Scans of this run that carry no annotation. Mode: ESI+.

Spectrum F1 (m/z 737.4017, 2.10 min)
M/Z:
86.060 114.054 131.081 229.165 247.176 334.208 465.230 737.404
Relative:
97 35 79 37 152 164 130 1000

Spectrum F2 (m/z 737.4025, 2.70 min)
M/Z:
86.060 131.081 227.065 244.093 247.176 296.089 334.208 359.120 465.232 737.405
Relative:
99 64 29 36 130 21 141 35 146 1000

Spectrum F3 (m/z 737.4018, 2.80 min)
M/Z:
86.060 131.081 218.112 229.166 244.091 247.176 273.180 334.209 386.192 465.230 737.404
Relative:
93 64 24 25 36 140 25 144 23 142 1000

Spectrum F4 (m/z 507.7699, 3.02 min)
M/Z:
70.065 110.071 155.092 217.118 237.116 266.124 314.170 346.151 363.177 399.716 474.210 491.236 498.766 507.771
Relative:
355 168 92 664 82 210 1000 108 177 117 139 61 227 717

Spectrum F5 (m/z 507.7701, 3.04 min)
M/Z:
70.065 110.071 155.092 217.117 235.119 237.116 266.124 314.170 345.166 363.177 399.715 474.210 498.766 507.771
Relative:
419 167 94 710 69 90 226 1000 120 208 97 148 221 788

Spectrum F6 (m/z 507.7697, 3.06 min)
M/Z:
70.065 110.071 155.092 217.118 235.118 237.116 266.124 314.170 345.166 363.177 399.716 474.210 498.766 507.771
Relative:
422 173 95 696 68 80 230 1000 132 211 108 163 229 832

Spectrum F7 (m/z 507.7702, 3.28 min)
M/Z:
70.065 110.071 155.092 217.117 237.116 266.124 314.170 346.151 363.177 399.715 474.211 491.236 498.766 507.771
Relative:
373 167 89 682 72 207 1000 120 177 92 125 58 191 721

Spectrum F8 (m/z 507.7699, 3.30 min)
M/Z:
70.065 110.071 155.092 217.118 237.116 266.124 314.170 345.166 363.177 399.715 474.212 491.236 498.765 507.771
Relative:
422 185 97 711 86 211 1000 121 207 83 143 58 213 739

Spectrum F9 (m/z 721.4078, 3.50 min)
M/Z:
86.059 98.060 131.082 191.066 201.051 213.170 219.060 231.181 244.092 273.178 318.213 360.194 449.235 721.408
Relative:
77 123 37 28 21 26 38 253 34 31 184 53 155 1000

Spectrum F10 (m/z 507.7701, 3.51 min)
M/Z:
70.064 110.071 155.092 208.109 217.118 237.116 266.124 314.171 345.167 363.177 399.716 474.212 498.766 507.771
Relative:
405 168 101 51 720 95 196 1000 109 181 70 117 211 693

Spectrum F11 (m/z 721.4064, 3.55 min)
M/Z:
86.060 98.060 131.081 213.171 227.064 230.113 231.181 244.091 255.171 273.180 318.213 360.195 449.235 721.408
Relative:
72 115 56 30 31 79 244 38 26 30 194 40 156 1000

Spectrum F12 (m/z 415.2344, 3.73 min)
M/Z:
70.065 84.080 104.052 120.080 129.102 147.112 211.144 217.133 226.155 244.165 286.165 310.167 310.668 391.233
Relative:
121 45 369 43 66 93 139 112 54 456 22 1000 361 53

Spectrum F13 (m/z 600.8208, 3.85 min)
M/Z:
70.065 136.076 169.133 183.149 197.129 227.103 233.128 261.123 278.150 296.160 326.172 474.210 500.272 600.822
Relative:
217 83 82 78 115 135 109 170 129 79 153 83 84 1000

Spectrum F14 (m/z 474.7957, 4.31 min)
M/Z:
70.065 86.096 104.052 129.101 147.076 171.075 183.149 219.079 226.154 229.154 244.129 247.074 354.198 474.796
Relative:
284 30 38 31 83 135 57 78 30 1000 285 25 27 108

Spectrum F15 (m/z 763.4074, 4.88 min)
M/Z:
86.096 183.149 211.144 229.154 244.130 324.228 326.207 439.291
Relative:
101 194 550 115 41 234 120 1000

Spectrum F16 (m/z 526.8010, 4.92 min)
M/Z:
70.065 86.096 106.050 120.080 127.086 155.081 183.148 211.144 229.154 245.128 286.176 337.224 383.229
Relative:
363 33 21 237 229 394 74 34 1000 125 314 35 183

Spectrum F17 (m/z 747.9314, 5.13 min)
M/Z:
70.065 120.080 155.082 183.149 211.144 215.139 229.154 230.158 244.165 263.140 302.150 308.197 376.223 530.298
Relative:
68 40 176 50 64 34 1000 128 36 43 95 64 75 1000

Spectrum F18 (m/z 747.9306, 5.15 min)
M/Z:
70.065 120.081 155.081 183.149 211.144 215.139 229.154 230.158 244.166 263.140 302.150 308.197 376.224 530.297
Relative:
70 31 166 53 68 31 1000 135 32 39 89 53 62 961

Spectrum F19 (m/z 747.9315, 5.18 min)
M/Z:
70.065 127.086 155.081 183.149 211.144 215.139 229.154 230.158 263.139 302.150 308.197 376.223 489.234 530.297
Relative:
75 63 157 56 69 46 1000 127 55 100 55 70 43 957

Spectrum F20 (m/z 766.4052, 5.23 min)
M/Z:
127.086 155.081 229.154 230.159 244.129 275.186 302.150 337.223 362.218 365.219 376.223 493.241 530.298 594.324
Relative:
56 162 1000 143 224 174 98 67 148 104 70 84 971 83

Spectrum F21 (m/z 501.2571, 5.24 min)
M/Z:
70.065 86.096 116.070 133.061 155.081 183.150 213.087 217.133 230.113 245.128 261.123 301.190 337.225
Relative:
331 44 45 51 98 87 99 39 1000 52 44 21 47

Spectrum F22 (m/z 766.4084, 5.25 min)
M/Z:
155.081 159.091 229.155 230.159 244.129 275.187 302.150 362.219 365.219 376.224 491.234 493.242 530.298 594.327
Relative:
155 86 905 136 220 328 105 294 107 77 102 167 1000 89

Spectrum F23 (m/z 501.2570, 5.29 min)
M/Z:
70.065 86.096 120.081 155.081 213.087 217.133 230.113 233.128 240.171 245.128 261.123 337.222 408.194
Relative:
351 33 45 91 88 48 1000 50 22 35 43 36 24

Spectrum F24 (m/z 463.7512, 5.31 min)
M/Z:
70.065 84.044 101.071 120.080 126.054 148.060 169.133 197.127 217.133 227.102 245.113 342.181 427.268 455.263
Relative:
316 69 39 104 35 28 71 108 117 41 1000 86 26 40

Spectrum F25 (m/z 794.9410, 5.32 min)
M/Z:
155.081 229.154 230.157 274.154 302.149 376.222 399.202 530.297
Relative:
115 1000 125 25 104 73 28 716

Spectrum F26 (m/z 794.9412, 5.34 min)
M/Z:
70.065 155.081 229.154 230.158 274.155 302.149 376.223 399.203 530.297
Relative:
25 123 1000 129 23 105 75 27 756

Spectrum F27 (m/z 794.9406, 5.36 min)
M/Z:
120.081 155.081 229.154 230.157 274.155 302.149 376.223 399.202 530.297
Relative:
24 122 1000 122 24 98 80 34 715

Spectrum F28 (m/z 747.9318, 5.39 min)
M/Z:
70.065 155.081 211.144 229.154 230.157 244.165 261.123 263.138 302.149 326.171 360.190 376.223 489.235 530.297
Relative:
137 159 64 1000 134 160 137 282 77 180 90 59 210 766

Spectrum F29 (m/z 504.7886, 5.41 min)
M/Z:
70.065 72.081 86.096 101.071 133.061 197.128 213.087 226.119 230.114 243.088 325.187 339.202 383.213 468.247
Relative:
236 35 41 42 34 51 98 139 1000 46 50 61 29 51

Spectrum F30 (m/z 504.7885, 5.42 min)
M/Z:
70.065 72.080 86.096 101.071 133.061 197.128 213.087 226.119 230.113 325.188 329.181 339.202 468.247 504.789
Relative:
234 45 33 49 47 43 96 153 1000 39 30 66 52 46

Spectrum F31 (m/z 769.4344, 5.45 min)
M/Z:
70.065 127.086 155.081 226.119 229.154 230.157 302.150 339.203 376.222 399.202 468.245 530.297 567.314 680.397
Relative:
49 48 172 34 1000 161 91 39 65 32 42 818 49 60

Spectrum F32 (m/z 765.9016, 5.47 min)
M/Z:
70.065 127.086 155.081 229.154 230.157 244.130 245.129 302.150 337.224 365.218 376.223 399.204 530.297 594.324
Relative:
43 49 173 1000 124 63 29 94 67 83 64 29 812 69

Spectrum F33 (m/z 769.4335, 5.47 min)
M/Z:
70.065 155.081 229.154 230.157 302.149 325.186 339.203 365.217 376.223 399.202 468.246 530.297 567.313 680.398
Relative:
42 149 1000 146 86 32 33 28 64 28 41 819 55 63

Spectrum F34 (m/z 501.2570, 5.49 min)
M/Z:
70.065 86.096 115.086 120.081 133.061 155.081 183.149 213.087 230.113 233.129 261.122 337.224 339.202 501.258
Relative:
290 33 26 28 44 65 52 86 1000 29 24 26 26 35

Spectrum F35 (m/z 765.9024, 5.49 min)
M/Z:
127.086 155.081 229.154 230.157 244.129 245.129 274.154 302.150 337.224 365.218 376.223 399.204 530.297 594.324
Relative:
46 176 1000 129 48 29 30 90 74 96 68 39 912 79

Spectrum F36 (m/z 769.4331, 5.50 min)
M/Z:
70.065 155.081 229.154 230.158 274.155 302.150 337.223 339.204 376.224 399.203 468.245 530.298 567.316 680.399
Relative:
42 174 1000 166 28 100 36 33 57 29 30 764 37 49

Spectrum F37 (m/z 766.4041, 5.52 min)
M/Z:
70.065 127.086 155.081 229.154 230.157 244.128 245.129 302.150 337.223 365.217 376.223 399.202 530.296 594.324
Relative:
44 59 179 1000 120 57 33 97 78 86 71 37 896 80

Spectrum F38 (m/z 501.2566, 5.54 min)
M/Z:
70.065 86.097 120.081 136.076 155.081 183.149 211.144 213.087 217.133 230.113 233.128 252.133 337.223 501.258
Relative:
317 36 41 45 97 85 28 79 36 1000 50 40 48 52

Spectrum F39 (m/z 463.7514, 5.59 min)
M/Z:
70.065 84.044 86.096 120.080 169.133 195.113 197.128 217.133 227.102 245.113 246.116 342.181 455.264 463.752
Relative:
309 70 47 92 81 40 101 117 45 1000 121 97 51 38

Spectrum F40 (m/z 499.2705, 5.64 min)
M/Z:
70.065 86.096 120.080 136.075 155.081 183.148 213.086 217.133 230.113 233.128 240.169 245.127 261.122 337.223
Relative:
319 25 60 56 104 81 102 54 1000 63 27 55 58 52

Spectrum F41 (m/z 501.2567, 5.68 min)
M/Z:
70.065 120.080 133.061 136.075 155.081 183.149 213.087 217.133 230.113 231.116 233.128 261.123 337.223 501.258
Relative:
274 42 41 49 102 75 94 39 1000 109 54 50 46 54

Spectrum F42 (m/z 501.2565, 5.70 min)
M/Z:
70.065 120.080 133.060 136.075 155.081 183.149 213.087 230.113 231.116 233.128 252.134 261.123 337.223 501.258
Relative:
279 43 45 52 100 80 101 1000 111 54 41 54 54 59

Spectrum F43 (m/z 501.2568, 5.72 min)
M/Z:
70.065 120.081 133.061 136.076 155.081 183.149 213.087 217.133 230.113 231.116 233.128 261.123 337.224 501.258
Relative:
275 45 44 50 107 75 94 39 1000 110 51 51 44 60

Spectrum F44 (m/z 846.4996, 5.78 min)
M/Z:
114.054 116.070 131.081 149.091 215.138 257.185 275.195 276.199 566.329
Relative:
24 23 95 44 24 20 1000 151 20

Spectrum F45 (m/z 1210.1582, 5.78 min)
M/Z:
594.323 852.480 1001.507
Relative:
55 28 1000

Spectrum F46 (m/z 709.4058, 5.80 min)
M/Z:
70.065 101.071 215.138 230.113 316.185 332.193 340.160 453.244 538.334 545.292 566.328 638.349 700.396 709.403
Relative:
91 43 1000 44 122 61 61 140 59 50 432 44 47 321

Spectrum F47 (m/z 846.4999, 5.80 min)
M/Z:
116.070 131.081 149.091 215.138 257.184 275.195 276.198 440.248
Relative:
25 99 42 26 20 1000 149 24

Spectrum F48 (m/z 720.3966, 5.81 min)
M/Z:
70.064 183.147 215.138 226.117 275.194 340.160 453.244 566.326 720.394
Relative:
80 51 289 92 44 128 117 56 1000

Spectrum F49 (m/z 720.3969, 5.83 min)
M/Z:
70.065 183.147 215.138 226.117 300.154 340.161 425.250 453.245 720.395
Relative:
102 53 314 78 42 105 50 96 1000

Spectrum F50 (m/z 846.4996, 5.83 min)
M/Z:
116.070 131.081 149.092 215.139 257.185 275.196 440.251
Relative:
28 100 45 33 22 1000 60

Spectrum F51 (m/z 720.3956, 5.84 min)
M/Z:
70.065 183.149 215.139 226.119 300.154 340.161 453.244 566.332 720.395
Relative:
99 63 297 88 34 112 91 39 1000

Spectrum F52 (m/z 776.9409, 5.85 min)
M/Z:
70.064 211.144 229.155 230.157 261.126 324.226 365.221 552.375 594.326
Relative:
93 348 910 115 43 172 122 1000 105

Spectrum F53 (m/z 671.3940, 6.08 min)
M/Z:
70.065 120.080 183.148 211.143 229.154 233.128 245.127 261.123 286.175 324.228 342.238 383.228 473.275 552.374
Relative:
128 54 138 314 1000 71 42 102 118 100 51 354 65 837

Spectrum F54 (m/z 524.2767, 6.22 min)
M/Z:
70.065 98.060 120.080 169.133 197.128 217.134 474.742 524.276
Relative:
411 47 45 166 179 55 102 1000

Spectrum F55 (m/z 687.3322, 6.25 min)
M/Z:
70.065 167.081 189.087 212.102 217.081 229.154 288.119 309.144 343.197 440.249 534.218 619.271 678.820 687.331
Relative:
210 76 43 176 191 1000 116 62 47 324 96 61 54 534

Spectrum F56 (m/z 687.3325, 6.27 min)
M/Z:
70.065 167.081 189.087 212.103 217.082 229.154 288.118 309.145 343.198 440.250 534.219 619.273 678.822 687.331
Relative:
192 71 43 178 190 1000 120 58 45 343 96 67 49 546

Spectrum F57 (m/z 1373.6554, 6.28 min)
M/Z:
440.250 755.391 934.414 1145.511 1373.657
Relative:
122 7 101 16 1000

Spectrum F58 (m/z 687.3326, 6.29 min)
M/Z:
70.065 86.096 167.081 212.102 217.082 229.154 288.119 309.145 343.197 440.250 534.219 619.272 678.822 687.332
Relative:
194 47 66 180 190 1000 111 55 50 333 99 61 47 515

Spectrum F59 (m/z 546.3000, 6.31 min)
M/Z:
70.065 104.053 120.080 201.104 217.132 226.155 229.154 244.128 326.208 389.218 546.300
Relative:
450 211 122 38 154 252 634 339 52 61 1000

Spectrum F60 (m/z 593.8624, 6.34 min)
M/Z:
70.065 86.096 116.070 147.076 186.123 211.144 226.119 244.129 325.186 438.270 593.863
Relative:
119 24 26 157 35 48 105 1000 124 43 174

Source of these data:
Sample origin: Burkholderia multivorans
Acquired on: impact II
Strain: CF1
Time: 24 h
Treatment: untreated control
Medium: LB
Extract: solid-phase extraction
Data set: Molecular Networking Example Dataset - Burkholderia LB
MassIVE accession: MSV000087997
